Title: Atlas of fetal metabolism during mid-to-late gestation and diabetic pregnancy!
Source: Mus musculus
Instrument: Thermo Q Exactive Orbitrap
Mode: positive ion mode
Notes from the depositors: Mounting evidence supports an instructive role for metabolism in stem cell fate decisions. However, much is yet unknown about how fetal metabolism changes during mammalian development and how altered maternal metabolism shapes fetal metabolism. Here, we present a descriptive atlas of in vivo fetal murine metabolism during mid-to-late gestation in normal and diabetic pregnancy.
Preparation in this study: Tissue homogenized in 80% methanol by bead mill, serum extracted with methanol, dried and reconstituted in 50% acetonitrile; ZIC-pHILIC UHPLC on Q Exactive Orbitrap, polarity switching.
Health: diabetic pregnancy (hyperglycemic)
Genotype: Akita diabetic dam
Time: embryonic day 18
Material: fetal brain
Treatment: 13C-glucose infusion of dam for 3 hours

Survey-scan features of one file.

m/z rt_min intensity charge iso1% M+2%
298.959 19.34 4.7e3 - - -
355.946 19.34 4.6e3 - - -
190.152 19.34 4.4e3 - - -
199.014 19.34 4.4e3 - - -
212.178 19.40 4.5e4 - - -
274.959 19.40 8.6e3 - - -
384.905 19.40 7.2e3 - - -
149.097 19.40 6.2e3 - - -
191.234 19.40 5.3e3 - - -
175.133 19.40 4.7e3 - - -
198.016 19.40 4.5e3 - - -
136.021 19.45 4.4e4 - - -
212.136 19.45 1.3e4 - - -
180.003 19.45 9.6e3 - - -
150.076 19.45 6.8e3 - - -
139.075 19.45 4.6e3 - - -
99.056 19.45 4.3e3 - - -
216.159 19.45 4.0e3 - - -
274.993 19.51 3.4e4 - - -
308.090 19.51 7.3e3 - - -
195.974 19.51 5.3e3 - - -
187.096 19.51 5.3e3 - - -
536.862 19.51 5.2e3 - - -
108.081 19.51 5.0e3 - - -
299.956 19.51 4.8e3 - - -
201.973 19.51 4.6e3 - - -
180.102 19.51 4.5e3 - - -
330.202 19.51 4.1e3 - - -
195.983 19.57 3.7e4 - - -
212.081 19.57 1.5e4 - - -
256.983 19.57 1.0e4 - - -
313.954 19.57 6.0e3 - - -
177.993 19.57 5.5e3 - - -
195.005 19.57 4.6e3 - - -
212.060 19.62 3.9e4 - - -
180.044 19.62 2.7e4 - - -
76.040 19.62 2.4e4 - - -
238.180 19.62 6.2e3 - - -
220.925 19.62 6.2e3 - - -
191.135 19.62 5.0e3 - - -
